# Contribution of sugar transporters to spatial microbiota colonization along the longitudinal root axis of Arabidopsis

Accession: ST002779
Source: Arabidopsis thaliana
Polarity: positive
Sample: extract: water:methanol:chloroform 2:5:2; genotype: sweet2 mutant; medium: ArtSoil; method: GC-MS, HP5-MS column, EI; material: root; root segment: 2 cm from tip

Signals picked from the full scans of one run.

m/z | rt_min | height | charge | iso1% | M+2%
73.1 | 20.73 | 5.8e4 | 1 | 11 | -
341.0 | 20.73 | 1.5e4 | 1 | 37 | 28
267.0 | 20.73 | 1.1e4 | - | - | -
281.0 | 20.74 | 6.3e4 | 1 | 32 | 18
355.1 | 20.74 | 5.9e4 | 1 | 36 | 24
429.1 | 20.74 | 4.5e4 | 1 | 42 | 29
295.1 | 20.74 | 2.1e4 | 1 | 29 | 17
503.2 | 20.74 | 1.5e4 | - | - | -
369.1 | 20.74 | 9.5e3 | 1 | 40 | 26
267.2 | 21.11 | 1.7e4 | 1 | 25 | -
267.2 | 21.19 | 1.9e4 | 1 | 25 | -
201.1 | 21.19 | 9.7e3 | 1 | 18 | -
221.1 | 21.46 | 5.7e4 | 1 | 23 | 14
73.0 | 21.46 | 4.8e4 | 1 | 13 | -
282.1 | 21.46 | 1.9e4 | - | - | -
295.1 | 21.46 | 1.8e4 | 1 | 34 | 20
355.1 | 21.46 | 5.7e4 | 1 | 34 | 22
429.1 | 21.46 | 3.4e4 | 1 | 43 | 27
341.0 | 21.46 | 1.4e4 | 1 | 32 | 29
503.2 | 21.46 | 1.3e4 | 1 | 52 | -
324.1 | 21.94 | 1.1e4 | 1 | 35 | 15
217.1 | 21.94 | 1.0e4 | - | - | -
361.1 | 21.94 | 9.6e3 | 1 | 32 | 18
204.1 | 21.99 | 6.2e4 | 1 | 21 | 10
217.1 | 21.99 | 1.2e4 | - | - | -
221.1 | 22.15 | 5.2e4 | 1 | 26 | 15
73.0 | 22.15 | 5.0e4 | 1 | 12 | -
341.0 | 22.15 | 1.4e4 | 1 | 38 | -
355.1 | 22.15 | 5.1e4 | 1 | 37 | 23
429.1 | 22.15 | 3.3e4 | 1 | 44 | -
295.1 | 22.15 | 1.8e4 | 1 | 30 | 20
503.2 | 22.15 | 1.1e4 | 1 | 53 | -
431.1 | 22.15 | 9.9e3 | 1 | 30 | 13
221.1 | 22.87 | 3.5e4 | 1 | 26 | 16
429.1 | 22.87 | 2.1e4 | 1 | 44 | 30
295.1 | 22.87 | 1.1e4 | - | - | -
341.0 | 22.87 | 1.1e4 | 1 | 38 | -
355.1 | 22.87 | 3.0e4 | 1 | 36 | 26
221.1 | 23.70 | 2.4e4 | 1 | 25 | 17
355.1 | 23.70 | 2.1e4 | - | - | -
